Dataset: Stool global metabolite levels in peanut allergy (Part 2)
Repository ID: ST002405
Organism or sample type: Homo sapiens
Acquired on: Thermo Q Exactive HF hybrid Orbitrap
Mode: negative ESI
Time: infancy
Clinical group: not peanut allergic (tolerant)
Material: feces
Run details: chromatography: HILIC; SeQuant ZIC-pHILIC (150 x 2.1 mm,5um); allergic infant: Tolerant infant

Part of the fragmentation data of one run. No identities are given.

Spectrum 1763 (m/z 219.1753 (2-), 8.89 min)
Peak m/z  RelativeIntensity
54.1321  0.009
59.0127  0.013
68.9966  0.007
71.8136  0.006
71.8271  0.007
74.0235  0.013
74.8943  0.007
75.0259  0.008
78.1838  0.007
78.2785  0.007
78.3239  0.007
81.7167  0.009
81.9902  0.007
85.4711  0.007
86.0235  0.025
87.0074  0.009
89.5173  0.006
96.2333  0.010
131.0459  0.076
132.0446  0.027
133.6086  0.009
144.0446  0.011
155.8378  0.010
157.0768  0.069
175.0729  0.020
184.1276  0.009
219.1755  1.000
220.8612  0.007

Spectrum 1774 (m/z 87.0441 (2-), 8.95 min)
Peak m/z  RelativeIntensity
58.2911  0.031
60.0804  0.033
66.0819  0.031
71.6385  0.037
71.6562  0.040
71.6721  0.038
71.7174  0.043
74.7041  0.032
74.7423  0.036
74.7765  0.034
77.9436  0.053
77.9965  0.035
78.0016  0.042
78.0063  0.037
78.0267  0.041
78.0395  0.045
78.0445  0.027
78.1205  0.033
81.5656  0.032
85.2344  0.036
85.2575  0.034
85.2952  0.044
87.0442  1.000
89.3294  0.032

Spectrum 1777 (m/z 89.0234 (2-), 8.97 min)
Peak m/z  RelativeIntensity
58.9362  0.018
64.4159  0.016
71.0125  0.030
71.7300  0.016
71.8068  0.017
77.7336  0.016
77.9437  0.019
77.9856  0.017
78.0627  0.014
78.0841  0.017
78.1166  0.021
89.0234  1.000
93.7700  0.016
96.2275  0.021
98.2350  0.015
103.1486  0.016
107.8817  0.020

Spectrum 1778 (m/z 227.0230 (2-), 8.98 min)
Peak m/z  RelativeIntensity
71.0125  0.027
79.9563  0.040
80.9642  0.711
97.0283  0.018
115.0392  0.061
127.0392  0.052
145.0498  0.010
209.0122  0.040
227.0232  1.000

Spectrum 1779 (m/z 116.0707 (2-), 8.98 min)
Peak m/z  RelativeIntensity
58.9384  0.017
61.3159  0.015
70.6980  0.021
71.9319  0.018
77.8467  0.020
77.9436  0.030
78.0825  0.016
78.1688  0.015
78.1739  0.021
78.7026  0.016
85.4203  0.021
86.3629  0.021
107.8829  0.020
116.0708  1.000
121.7885  0.023
133.5447  0.033

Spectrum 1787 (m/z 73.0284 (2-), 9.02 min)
Peak m/z  RelativeIntensity
58.9314  0.006
68.6073  0.006
68.6384  0.006
73.0285  1.000
74.5971  0.009
74.6026  0.009
74.6079  0.008
74.6194  0.008
74.6577  0.006
74.7292  0.008
77.7354  0.007
77.8019  0.007
77.8828  0.007
77.8958  0.007
77.9379  0.007
77.9914  0.007
85.1160  0.007
85.1221  0.007
85.2112  0.008
89.1449  0.006

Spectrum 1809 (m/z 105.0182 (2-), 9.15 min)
Peak m/z  RelativeIntensity
59.0128  0.123
64.4161  0.014
66.9543  0.014
72.9921  0.314
75.0077  0.258
75.0334  0.015
78.3272  0.016
78.4066  0.015
86.3626  0.015
89.6246  0.015
93.2004  0.015
93.9862  0.014
101.4855  0.017
105.0184  1.000
121.7834  0.018

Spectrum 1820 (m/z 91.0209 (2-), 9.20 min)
Peak m/z  RelativeIntensity
59.0124  0.030
59.9662  0.107
74.9898  1.000
75.9611  0.050
91.0211  0.167
93.0004  0.677

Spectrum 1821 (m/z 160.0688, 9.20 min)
Peak m/z  RelativeIntensity
58.9355  0.005
77.9421  0.006
82.0367  0.006
83.0488  0.021
84.0525  0.047
96.0520  0.006
113.0596  0.008
114.0633  0.081
158.0537  0.054
160.0692  1.000

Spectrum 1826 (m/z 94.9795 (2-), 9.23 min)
Peak m/z  RelativeIntensity
76.9690  1.000
94.9796  0.395

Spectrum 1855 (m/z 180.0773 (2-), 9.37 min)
Peak m/z  RelativeIntensity
59.0126  0.011
72.0077  0.011
73.0280  0.025
80.0369  0.095
81.0448  0.169
85.5684  0.011
93.0331  0.011
107.0480  0.056
119.0491  0.014
132.0366  0.012
136.0873  1.000
162.0493  0.044
163.0394  0.053

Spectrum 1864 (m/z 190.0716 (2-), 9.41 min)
Peak m/z  RelativeIntensity
74.0235  0.033
77.8281  0.013
81.3587  0.012
84.8832  0.016
84.9103  0.011
84.9957  0.010
86.3563  0.011
88.8739  0.012
99.0536  0.011
100.0391  0.037
102.0551  0.370
118.0494  0.016
127.0765  0.016
128.0343  0.036
128.0709  0.072
130.0497  0.012
146.0452  1.000
149.8008  0.010
170.8774  0.012
172.0691  0.056
190.0715  0.487

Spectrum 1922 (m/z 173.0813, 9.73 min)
Peak m/z  RelativeIntensity
57.0335  0.016
68.9582  0.011
75.0590  0.009
77.9441  0.014
83.0491  0.062
107.8864  0.013
109.0647  0.016
111.0441  0.011
111.0806  0.917
129.0911  0.050
129.1017  0.009
145.0742  0.011
154.9466  0.044
173.0814  1.000

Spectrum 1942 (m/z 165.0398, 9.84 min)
Peak m/z  RelativeIntensity
57.0331  0.012
59.0127  0.074
63.9665  0.006
71.0126  0.015
72.9916  0.041
75.0077  0.468
87.0072  0.033
91.0384  0.009
99.0071  0.008
101.0233  0.008
107.8758  0.012
119.0485  0.028
121.0285  0.056
121.0643  0.027
129.0177  0.043
147.0292  0.134
149.0088  0.069
155.8681  0.011
155.8835  0.006
165.0399  1.000

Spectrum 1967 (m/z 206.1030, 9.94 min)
Peak m/z  RelativeIntensity
60.9920  1.000
85.0285  0.098
85.0435  0.013
85.0820  0.010
89.0453  0.010
89.0805  0.011
107.8787  0.011
114.0549  0.053
116.0341  0.010
144.1021  0.090

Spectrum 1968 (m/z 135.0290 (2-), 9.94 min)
Peak m/z  RelativeIntensity
50.8593  0.016
54.1240  0.019
59.0129  0.123
71.3072  0.016
72.9916  0.096
75.0078  1.000
77.5535  0.017
77.6054  0.017
77.6329  0.019
77.7023  0.018
77.7330  0.020
77.7395  0.017
81.1943  0.023
81.2003  0.020
82.1299  0.018
84.8478  0.018
84.9079  0.020
84.9693  0.024
85.1739  0.019
88.8378  0.017
89.0231  0.061
97.7627  0.019
121.7787  0.018
135.0292  0.695

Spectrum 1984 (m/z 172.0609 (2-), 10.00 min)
Peak m/z  RelativeIntensity
72.0893  0.006
75.3482  0.006
77.9411  0.012
78.3294  0.006
78.3346  0.006
78.4934  0.008
78.5456  0.008
86.0235  0.024
86.3633  0.009
107.8765  0.007
126.0552  0.013
128.0709  0.573
133.8098  0.009
133.8213  0.007
156.0855  0.008
164.0018  0.007
172.0612  1.000

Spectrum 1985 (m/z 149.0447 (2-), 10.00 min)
Peak m/z  RelativeIntensity
54.1270  0.059
59.0128  1.000
71.0126  0.079
71.1961  0.053
72.0325  0.062
75.2335  0.064
78.3200  0.047
78.4298  0.070
78.4341  0.082
78.5409  0.054
81.9402  0.057
81.9467  0.059
81.9576  0.060
83.0127  0.059
85.4598  0.053
85.7239  0.062
89.0232  0.074
101.0236  0.358
102.3932  0.053
103.7423  0.058
107.8780  0.069
114.9593  0.050
121.7828  0.080
131.0342  0.071
133.6992  0.079
135.5036  0.048
149.0451  0.651
155.9497  0.108

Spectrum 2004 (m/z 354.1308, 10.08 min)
Peak m/z  RelativeIntensity
82.0287  0.081
84.0442  0.031
102.0551  0.112
112.0389  0.011
114.0546  0.034
127.0504  0.024
128.0345  1.000
146.0451  0.141
179.0456  0.037
181.0979  0.015
199.1083  0.037
207.0758  0.022
225.0881  0.108
239.0675  0.225
300.3760  0.025
310.1410  0.037
336.1201  0.029
354.1313  0.929

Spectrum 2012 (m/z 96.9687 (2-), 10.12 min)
Peak m/z  RelativeIntensity
52.0458  0.044
60.9920  0.600
64.4157  0.057
68.9173  0.053
69.0101  0.055
70.6953  0.057
71.7840  0.048
74.8673  0.054
76.9688  0.313
78.2272  0.068
78.2325  0.073
78.2815  0.066
78.3253  0.054
78.9657  1.000
79.3009  0.054
81.6657  0.060
81.8296  0.056
85.4143  0.061
85.4996  0.061
85.5618  0.063
89.5255  0.059
94.9794  0.066
96.9693  0.060
103.4549  0.055
107.8776  0.064

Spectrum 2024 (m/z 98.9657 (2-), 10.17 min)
Peak m/z  RelativeIntensity
56.4395  0.106
60.9921  1.000
61.5952  0.101
64.4186  0.124
66.3804  0.105
68.8935  0.107
68.9129  0.123
72.0292  0.141
74.9844  0.135
75.1057  0.154
78.2418  0.155
78.4049  0.156
78.4357  0.148
85.4590  0.130
89.5036  0.124
103.4429  0.131

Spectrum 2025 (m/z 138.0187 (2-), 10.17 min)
Peak m/z  RelativeIntensity
58.9371  0.011
66.0339  0.066
71.9666  0.012
75.1085  0.010
75.1239  0.010
78.4247  0.012
78.5466  0.010
89.6257  0.010
89.7299  0.010
94.0288  1.000
133.7016  0.019
138.0188  0.282
155.9423  0.010
155.9549  0.025

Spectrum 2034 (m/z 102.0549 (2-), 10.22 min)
Peak m/z  RelativeIntensity
58.9344  0.024
64.4160  0.023
66.0967  0.022
66.1624  0.023
69.0623  0.028
71.9006  0.021
74.9413  0.023
78.0856  0.022
78.1848  0.023
78.3106  0.025
78.3724  0.021
78.3852  0.022
86.3627  0.030
102.0550  1.000
107.8792  0.027

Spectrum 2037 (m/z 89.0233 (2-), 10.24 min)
Peak m/z  RelativeIntensity
50.0816  0.013
51.0137  0.012
53.5497  0.012
56.9293  0.013
58.9417  0.013
59.0125  0.023
65.9982  0.012
68.8360  0.014
68.8748  0.016
69.2194  0.011
71.0125  0.018
71.7144  0.013
71.7292  0.013
74.7575  0.015
74.8270  0.014
78.0803  0.014
78.1026  0.020
78.1074  0.017
78.2872  0.015
78.3480  0.014
81.6129  0.015
85.3390  0.015
86.3721  0.017
87.0075  0.024
89.0234  1.000
105.1220  0.015
107.8904  0.016

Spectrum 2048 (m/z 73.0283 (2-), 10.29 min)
Peak m/z  RelativeIntensity
54.1263  0.011
66.3121  0.009
69.1663  0.009
69.1701  0.008
73.0285  1.000
75.0412  0.009
75.1401  0.008
75.1448  0.008
75.1821  0.008
78.3311  0.007
78.3952  0.009
78.4145  0.010
78.4393  0.008
78.4443  0.010
78.4500  0.007
78.4769  0.008
78.4884  0.012
78.5289  0.008
81.8583  0.009
89.6763  0.010

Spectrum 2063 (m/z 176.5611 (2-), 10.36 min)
Peak m/z  RelativeIntensity
58.9364  0.174
63.7550  0.155
70.6998  0.156
73.0285  0.488
75.0480  0.153
77.7918  0.172
78.2476  0.191
81.7616  0.168
82.0285  0.582
86.0230  0.148
86.3660  0.151
93.8264  0.156
101.3556  0.155
102.0550  0.203
107.8811  0.179
123.2408  0.148
128.0348  1.000
133.6126  0.209
146.0449  0.707
155.8425  0.215
179.0459  0.235
197.0915  0.479
207.0769  0.183
220.8642  0.149
241.0829  0.277
243.1011  0.154
250.1190  0.302
294.1136  0.169

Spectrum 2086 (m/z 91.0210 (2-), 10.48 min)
Peak m/z  RelativeIntensity
59.0125  0.020
59.9662  0.101
74.9897  1.000
75.9610  0.055
91.0211  0.162
93.0004  0.650

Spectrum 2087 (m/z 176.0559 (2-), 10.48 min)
Peak m/z  RelativeIntensity
58.9414  0.023
68.8944  0.020
70.0651  0.023
71.7915  0.026
71.7955  0.023
74.0234  0.027
74.8837  0.022
78.1711  0.031
78.1755  0.030
81.5737  0.020
81.6249  0.023
81.6894  0.030
85.4405  0.028
86.3688  0.020
88.0392  0.053
96.2313  0.024
96.2376  0.020
102.0550  0.266
104.0339  0.078
114.0551  0.601
128.0341  0.128
132.0652  0.087
133.6538  0.027
146.0452  0.725
155.8933  0.033
176.0561  1.000
184.1779  0.020
250.1193  0.031

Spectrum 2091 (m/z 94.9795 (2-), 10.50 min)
Peak m/z  RelativeIntensity
76.9690  1.000
94.9796  0.410

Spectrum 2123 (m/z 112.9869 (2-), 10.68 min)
Peak m/z  RelativeIntensity
62.4866  0.014
63.2807  0.015
68.9947  1.000
70.7014  0.022
71.1154  0.023
74.0480  0.016
77.3477  0.026
77.4258  0.017
77.4495  0.016
77.7445  0.019
80.7975  0.020
80.8203  0.023
80.8254  0.024
80.9215  0.017
84.5382  0.027
84.6409  0.017
84.9918  0.086
85.0283  0.066
86.3701  0.018
88.5187  0.018
92.8832  0.019
96.2333  0.020
102.3888  0.017
107.5989  0.017
107.8880  0.020
112.9871  0.343
116.5038  0.015
133.8532  0.019

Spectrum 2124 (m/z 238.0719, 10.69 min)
Peak m/z  RelativeIntensity
66.0336  0.013
94.0289  1.000
194.0813  0.023
194.0946  0.013
238.0732  0.011

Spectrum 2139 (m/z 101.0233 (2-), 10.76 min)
Peak m/z  RelativeIntensity
54.8903  0.054
55.6936  0.059
56.9947  0.791
57.4223  0.053
58.9394  0.087
59.0128  0.469
60.9919  0.361
71.0125  0.131
73.0286  1.000
84.8421  0.062
96.2304  0.084
101.0236  0.555

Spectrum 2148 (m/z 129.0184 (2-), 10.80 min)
Peak m/z  RelativeIntensity
57.0334  0.052
58.9380  0.034
59.0128  1.000
63.7380  0.036
67.0179  0.033
71.9953  0.045
71.9996  0.045
75.0927  0.044
78.2919  0.032
78.4138  0.042
78.4297  0.043
81.9149  0.043
81.9208  0.033
81.9401  0.042
81.9567  0.045
85.0288  0.224
85.0344  0.035
85.5718  0.032
85.6829  0.046
85.6986  0.039
85.7039  0.042
86.3659  0.043
89.7395  0.038
103.7193  0.036
107.8829  0.046
129.0185  0.124
133.7422  0.051
133.8188  0.035

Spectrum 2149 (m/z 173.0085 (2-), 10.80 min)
Peak m/z  RelativeIntensity
57.0332  0.013
59.0128  0.758
68.9969  0.015
71.0124  0.038
72.9921  0.513
73.0284  0.189
83.0129  0.100
84.9917  0.014
85.0285  0.046
87.0071  0.037
101.0235  1.000
111.0078  0.435
112.9871  0.209
129.0184  0.048
133.6900  0.015
154.9465  0.011
155.9344  0.012

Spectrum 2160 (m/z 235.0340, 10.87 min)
Peak m/z  RelativeIntensity
59.0128  0.846
60.0158  0.096
61.0170  0.282
68.9967  0.095
70.0602  0.017
73.0284  0.134
75.0325  0.035
84.9917  0.036
101.0236  0.419
102.0264  0.080
103.0278  0.261
112.9872  1.000
113.9907  0.231
114.9915  0.870
129.0179  0.083
131.0225  0.040
134.0577  0.020
148.0522  0.017
205.1230  0.024
220.1465  0.228

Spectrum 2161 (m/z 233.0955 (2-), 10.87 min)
Peak m/z  RelativeIntensity
59.0128  0.583
68.9971  0.070
72.9920  0.023
73.0285  0.130
84.9921  0.030
101.0235  0.333
112.9872  1.000
129.0186  0.067
173.0085  0.024

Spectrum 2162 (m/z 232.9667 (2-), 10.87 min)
Peak m/z  RelativeIntensity
57.0335  0.011
59.0128  0.665
68.9971  0.072
72.9920  0.024
73.0285  0.136
84.9921  0.033
85.0284  0.014
87.0078  0.014
101.0235  0.364
112.9871  1.000
129.0185  0.072
173.0086  0.027

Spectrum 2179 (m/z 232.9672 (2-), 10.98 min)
Peak m/z  RelativeIntensity
57.0336  0.011
59.0128  0.625
68.9972  0.068
71.0128  0.011
72.9920  0.031
73.0285  0.130
84.9922  0.028
85.0285  0.012
101.0234  0.349
112.9871  1.000
129.0184  0.066
173.0089  0.026

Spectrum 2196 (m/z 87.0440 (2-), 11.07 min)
Peak m/z  RelativeIntensity
54.7445  0.062
56.3986  0.052
68.5139  0.046
68.9371  0.059
68.9812  0.060
69.0783  0.051
71.6781  0.057
71.7147  0.069
74.9191  0.069
74.9578  0.097
85.4777  0.068
87.0442  1.000
89.4326  0.070
89.4879  0.066
89.5028  0.060

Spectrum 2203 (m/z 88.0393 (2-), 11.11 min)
Peak m/z  RelativeIntensity
54.1227  0.009
70.6917  0.011
77.4641  0.010
77.5453  0.007
77.6186  0.008
77.6312  0.008
77.7346  0.010
77.9366  0.010
88.0395  1.000
93.0143  0.011
93.0207  0.012
96.2201  0.013
99.6720  0.010
107.8709  0.011
108.0207  0.009

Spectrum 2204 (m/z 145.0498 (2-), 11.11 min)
Peak m/z  RelativeIntensity
54.1275  0.020
54.5560  0.019
58.9382  0.023
61.4800  0.020
63.1959  0.020
69.0419  0.020
74.9201  0.021
77.9411  0.025
77.9472  0.027
83.0490  0.118
93.6152  0.027
95.5285  0.020
96.2288  0.019
101.0599  1.000
101.3062  0.024
109.8798  0.022
127.0389  0.049
133.5449  0.045
145.0500  0.507
155.7680  0.036
159.0643  0.022

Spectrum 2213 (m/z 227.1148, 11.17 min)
Peak m/z  RelativeIntensity
67.0291  0.120
69.0812  0.005
77.9427  0.006
79.9561  0.008
80.9643  0.042
82.0247  0.009
107.8758  0.010
112.0507  0.502
114.0555  0.011
115.0396  0.007
131.0820  0.056
156.0129  0.009
166.0978  0.009
181.1087  0.009
183.1241  0.040
209.1043  0.476
227.1150  1.000

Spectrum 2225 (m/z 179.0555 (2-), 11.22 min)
Peak m/z  RelativeIntensity
59.0128  1.000
66.6540  0.018
71.0128  0.623
72.9917  0.036
74.4609  0.020
74.4980  0.020
74.5521  0.025
77.7438  0.018
77.8051  0.021
77.8510  0.024
84.8294  0.019
85.0281  0.074
87.0074  0.029
89.0234  0.477
89.7903  0.023
95.0127  0.032
101.0235  0.159
109.7044  0.020
113.0230  0.106
119.0337  0.042
125.3683  0.018
133.4746  0.023
161.0454  0.033
179.0544  0.044
184.8555  0.024

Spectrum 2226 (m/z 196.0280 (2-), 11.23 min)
Peak m/z  RelativeIntensity
58.9391  0.010
74.4994  0.014
74.5824  0.010
77.6606  0.012
77.6726  0.012
77.7769  0.014
77.7901  0.011
77.8393  0.010
79.9563  0.758
80.9641  0.024
81.3161  0.010
84.8915  0.011
85.0358  0.014
85.0766  0.011
89.0477  0.011
93.1433  0.010
93.2973  0.015
96.2307  0.014
102.8453  0.011
106.9798  0.051
107.8845  0.014
108.9954  0.134
120.0434  0.010
121.7920  0.018
124.0065  0.865
152.0381  0.198
184.4904  0.012
196.0284  1.000

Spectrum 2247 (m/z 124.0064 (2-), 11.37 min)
Peak m/z  RelativeIntensity
64.9692  0.012
79.9563  0.766
80.9642  0.009
106.9796  0.015
124.0066  1.000

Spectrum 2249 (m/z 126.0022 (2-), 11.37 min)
Peak m/z  RelativeIntensity
68.9944  0.009
71.8953  0.008
74.9082  0.010
74.9755  0.008
78.2189  0.008
78.3082  0.009
81.7901  0.010
81.9522  0.750
81.9602  0.121
93.8077  0.008
96.2247  0.011
98.4189  0.009
107.8796  0.008
108.6804  0.008
126.0022  1.000
133.6021  0.010

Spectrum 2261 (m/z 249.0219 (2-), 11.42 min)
Peak m/z  RelativeIntensity
79.9563  0.251
124.0066  1.000

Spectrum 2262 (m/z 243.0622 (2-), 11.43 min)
Peak m/z  RelativeIntensity
67.0290  0.014
71.0128  0.150
71.9081  0.011
74.9572  0.011
74.9990  0.011
78.2662  0.011
79.9564  0.297
80.9641  0.078
81.7622  0.010
81.7984  0.010
82.0290  0.064
85.5735  0.011
85.5861  0.012
85.6793  0.011
88.0391  0.014
89.6401  0.010
93.8992  0.010
98.5859  0.010
109.0400  0.055
114.0546  0.013
115.0028  0.270
127.0505  0.779
128.0345  0.560
155.0818  0.098
155.9338  0.012
199.0725  0.291
225.0518  0.086
243.0623  1.000

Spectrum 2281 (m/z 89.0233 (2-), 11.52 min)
Peak m/z  RelativeIntensity
55.3109  0.010
58.9377  0.014
59.0125  0.049
64.4192  0.013
71.0125  0.027
77.2355  0.012
77.2497  0.012
77.4532  0.014
77.6313  0.016
77.7353  0.014
77.9461  0.014
84.6008  0.012
84.6526  0.015
84.8503  0.015
84.8790  0.015
89.0234  1.000
102.4179  0.012
107.3859  0.012
107.8851  0.018

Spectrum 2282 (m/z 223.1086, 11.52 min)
Peak m/z  RelativeIntensity
66.0336  0.014
94.0288  1.000
128.0709  0.046
223.1087  0.095

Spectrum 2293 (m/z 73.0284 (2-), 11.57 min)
Peak m/z  RelativeIntensity
65.9759  0.009
66.2042  0.009
68.8408  0.009
68.9183  0.011
68.9277  0.013
73.0285  1.000
74.9202  0.013
77.7916  0.011
78.2138  0.016
78.2180  0.013
78.2435  0.012
78.2496  0.011
81.7296  0.013
85.3623  0.011
86.3630  0.014
89.5171  0.012
